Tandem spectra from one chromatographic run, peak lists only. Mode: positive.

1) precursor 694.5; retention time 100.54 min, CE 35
{"peakList": {"607.3": 5, "663.4": 100, "675.5": 1, "676.4": 2}}

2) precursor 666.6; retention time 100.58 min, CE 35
{"peakList": {"311.4": 18, "326.6": 10, "336.3": 11, "389.3": 12, "401.1": 16, "407.1": 26, "415.3": 10, "417.3": 13, "429.1": 10, "440.2": 12, "499.2": 12, "535.4": 9, "579.2": 22, "593.3": 12, "607.3": 11, "609.5": 25, "613.7": 18, "630.9": 14, "635.3": 13, "636.9": 10, "649.2": 100, "650.4": 33}}

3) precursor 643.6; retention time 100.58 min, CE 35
{"peakList": {"211.0": 16, "335.3": 100, "336.4": 14, "337.0": 12, "339.2": 10, "419.4": 18, "461.4": 11, "487.8": 12, "504.0": 14, "530.2": 11, "548.6": 12, "569.4": 19, "581.5": 11, "582.8": 16, "585.2": 13, "597.7": 36, "607.9": 67, "608.9": 22, "611.8": 19, "625.3": 90, "626.2": 46, "643.8": 20}}

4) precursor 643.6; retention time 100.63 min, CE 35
{"peakList": {"309.3": 15, "335.2": 41, "336.4": 34, "371.9": 27, "377.4": 15, "427.7": 15, "459.0": 14, "500.6": 14, "555.3": 20, "567.5": 13, "580.3": 25, "581.7": 15, "585.4": 20, "594.4": 14, "597.4": 37, "598.3": 24, "599.2": 16, "601.5": 14, "608.5": 23, "624.8": 18, "625.5": 100, "626.4": 40}}

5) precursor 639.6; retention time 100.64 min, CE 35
{"peakList": {"187.0": 6, "189.0": 5, "311.2": 5, "368.9": 16, "371.3": 31, "373.4": 6, "387.2": 17, "389.3": 79, "406.5": 31, "407.1": 31, "411.3": 6, "429.9": 10, "493.3": 5, "551.4": 6, "579.5": 7, "596.5": 7, "597.4": 19, "607.3": 6, "611.5": 40, "620.9": 37, "621.5": 100, "622.7": 6}}

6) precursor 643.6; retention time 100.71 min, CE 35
{"peakList": {"253.2": 12, "327.2": 13, "335.2": 32, "336.5": 12, "399.3": 17, "411.1": 21, "469.4": 15, "473.3": 12, "483.5": 23, "489.4": 12, "492.4": 12, "497.9": 12, "544.5": 23, "555.2": 15, "562.6": 17, "579.4": 14, "583.2": 22, "597.2": 25, "607.4": 19, "610.9": 12, "625.4": 100, "626.3": 21}}

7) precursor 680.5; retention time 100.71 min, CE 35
{"peakList": {"338.4": 7, "427.7": 4, "437.8": 3, "444.3": 4, "473.9": 5, "489.7": 3, "522.3": 4, "550.6": 7, "552.3": 4, "590.4": 3, "606.2": 8, "607.6": 4, "617.5": 7, "620.4": 7, "627.7": 7, "631.4": 6, "635.3": 3, "644.3": 8, "644.9": 8, "661.4": 37, "662.4": 100, "663.1": 7}}

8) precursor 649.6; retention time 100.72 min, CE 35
{"peakList": {"245.3": 13, "263.3": 19, "269.2": 7, "295.2": 9, "311.1": 9, "321.3": 7, "323.3": 13, "351.2": 15, "367.3": 23, "368.6": 12, "369.3": 37, "387.0": 6, "396.9": 9, "491.1": 6, "575.5": 100, "589.2": 14, "591.6": 10, "593.2": 53, "613.0": 9, "631.0": 28, "631.7": 41, "632.6": 7}}

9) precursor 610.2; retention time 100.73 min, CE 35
{"peakList": {"221.1": 5, "250.9": 2, "265.1": 2, "267.0": 20, "281.1": 10, "284.9": 3, "355.0": 100, "370.9": 5, "414.9": 2, "489.3": 1, "535.2": 1, "536.2": 1, "573.6": 1, "576.8": 4, "591.4": 5, "592.5": 5}}

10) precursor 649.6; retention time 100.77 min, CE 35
{"peakList": {"227.2": 5, "245.2": 27, "263.2": 24, "296.6": 4, "311.1": 9, "319.2": 4, "323.4": 4, "351.4": 12, "367.3": 38, "369.2": 30, "397.3": 8, "403.3": 5, "535.6": 7, "575.5": 100, "589.4": 12, "593.2": 58, "600.2": 5, "613.5": 11, "614.9": 7, "630.9": 26, "631.6": 34, "632.3": 6}}

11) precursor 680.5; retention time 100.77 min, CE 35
{"peakList": {"225.3": 2, "269.1": 4, "324.6": 5, "507.2": 4, "599.0": 8, "599.6": 3, "605.3": 6, "606.3": 13, "608.3": 7, "609.3": 3, "617.4": 7, "620.4": 6, "624.3": 4, "631.2": 7, "634.3": 9, "643.7": 3, "648.8": 3, "649.6": 3, "661.3": 22, "662.4": 100, "663.5": 2, "664.8": 3}}

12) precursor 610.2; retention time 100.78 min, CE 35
{"peakList": {"221.1": 6, "249.0": 1, "250.9": 1, "266.9": 17, "281.0": 11, "285.0": 2, "298.5": 1, "355.1": 100, "370.9": 5, "415.1": 1, "573.5": 1, "576.8": 3, "591.3": 5, "592.5": 4}}

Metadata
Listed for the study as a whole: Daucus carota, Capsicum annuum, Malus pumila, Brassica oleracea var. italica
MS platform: LTQ-FT (Thermo Fisher Scientific)
Sample: organism: Daucus carota; tissue: root; isolate: KDRI2022_SE62_KP003
Title: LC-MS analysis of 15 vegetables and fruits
